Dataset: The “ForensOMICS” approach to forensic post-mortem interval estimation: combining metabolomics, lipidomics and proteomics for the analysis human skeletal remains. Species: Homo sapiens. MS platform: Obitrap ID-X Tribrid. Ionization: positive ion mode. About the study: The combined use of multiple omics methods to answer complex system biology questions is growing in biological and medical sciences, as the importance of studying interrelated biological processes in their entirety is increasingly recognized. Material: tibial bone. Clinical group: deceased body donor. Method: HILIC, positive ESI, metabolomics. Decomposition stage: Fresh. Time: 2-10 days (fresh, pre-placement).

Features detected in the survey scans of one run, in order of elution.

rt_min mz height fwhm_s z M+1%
7.76 444.2806 6.5e4 3 - -
7.76 538.3439 6.2e4 5 - -
7.76 705.0100 5.8e4 6 - -
7.77 126.0545 3.1e5 13 1 9
7.77 523.6685 5.0e4 10 - -
7.79 328.1606 5.3e4 10 - -
7.80 199.1548 7.4e4 4 - -
7.80 570.3389 6.6e4 8 - -
7.80 125.9858 5.6e4 34 - -
7.82 416.2850 1.0e5 7 - -
7.82 131.1175 1.0e5 4 - -
7.82 304.1760 6.3e4 4 - -
7.84 220.1286 1.6e5 4 - -
7.84 430.2650 6.8e4 5 - -
7.85 126.0546 2.1e5 12 - -
7.85 288.1911 1.3e5 4 - -
7.85 526.3129 7.9e4 5 - -
7.85 611.3135 6.2e4 5 1 25
7.85 271.1758 6.1e4 3 - -
7.86 345.1876 7.3e4 5 - -
7.86 258.1806 6.1e4 5 - -
7.86 383.1924 5.8e4 5 - -
7.86 143.1175 4.8e4 2 - -
7.87 230.1606 6.7e4 5 - -
7.87 300.1546 5.4e4 6 - -
7.89 188.1276 1.8e5 7 - -
7.89 230.1857 1.1e5 4 - -
7.89 240.1336 9.2e4 5 - -
7.90 313.1499 1.2e5 5 1 17
7.91 400.1862 6.1e4 4 - -
7.91 147.0760 8.5e4 4 - -
7.91 200.1276 5.4e4 9 - -
7.93 875.0693 1.1e5 5 1 75
7.94 393.0503 2.3e5 5 - -
7.94 872.0740 1.0e5 5 - -
7.94 873.0724 1.0e5 6 - -
7.94 550.0618 9.6e4 5 - -
7.94 339.0477 6.7e4 6 - -
7.94 365.5501 5.3e4 6 - -
7.95 336.0524 3.7e5 5 - -
7.95 717.0593 3.0e5 5 1 8
7.95 342.0437 2.6e5 5 - -
7.95 444.0560 2.4e5 5 1 11
7.95 391.0533 2.3e5 5 - -
7.95 552.0588 1.9e5 5 - -
7.95 179.0400 1.9e5 5 - -
7.95 177.0430 1.9e5 5 - -
7.95 554.0559 1.8e5 6 1 51
7.95 499.0561 1.8e5 5 1 11
7.95 497.0591 1.5e5 5 - -
7.95 289.0403 1.3e5 5 - -
7.95 551.0603 1.2e5 6 - -
7.95 395.0471 1.1e5 5 - -
7.95 389.0563 1.0e5 5 - -
7.95 442.0590 8.9e4 5 - -
7.95 503.0503 7.9e4 5 - -
7.95 605.0618 7.1e4 5 1 39
7.95 181.0371 7.1e4 4 - -
7.95 871.0752 7.1e4 5 - -
7.95 707.0742 7.0e4 5 - -
7.95 450.0473 6.9e4 5 - -
7.95 232.0431 6.8e4 5 - -
7.95 344.0407 5.8e4 5 - -
7.95 495.0620 5.4e4 5 - -
7.95 230.0461 5.2e4 4 - -
7.96 446.0531 3.1e5 5 - -
7.96 709.0712 3.0e5 5 1 16
7.96 448.0501 1.8e5 5 - -
7.96 553.0574 1.8e5 5 - -
7.96 874.0711 1.1e5 6 - -
7.96 607.0591 8.3e4 5 1 21
7.96 981.0759 5.7e4 5 1 61
7.96 366.5486 5.0e4 5 - -
8.00 343.0051 5.0e4 9 - -
8.01 621.3917 5.4e4 8 2 64
8.01 290.0016 5.3e4 4 - -
8.02 725.5189 3.0e5 3 1 26
8.02 145.0967 3.0e5 6 - -
8.02 681.4926 2.7e5 4 2 79
8.02 659.4799 2.6e5 5 2 68
8.02 637.9684 2.3e5 4 - -
8.02 703.5060 2.3e5 4 2 75
8.02 571.4276 2.2e5 6 1 20
8.02 769.5450 1.7e5 4 2 76
8.02 748.0335 1.6e5 4 1 21
8.02 520.3316 1.5e5 4 1 23
8.02 711.5034 1.4e5 4 2 50
8.02 645.9659 1.3e5 4 - -
8.02 505.3888 1.3e5 4 - -
8.02 564.3577 1.0e5 5 - -
8.02 608.3838 1.0e5 4 1 25
8.02 549.9163 9.9e4 6 - -
8.02 813.5708 9.4e4 3 2 73
8.02 778.0440 8.8e4 3 - -
8.02 638.4701 8.7e4 4 - -
8.02 557.9133 8.6e4 3 - -
8.02 563.4018 8.4e4 3 - -
8.02 687.4308 7.7e4 4 2 67
8.02 731.4565 7.5e4 4 2 69
8.02 583.3226 7.3e4 3 - -
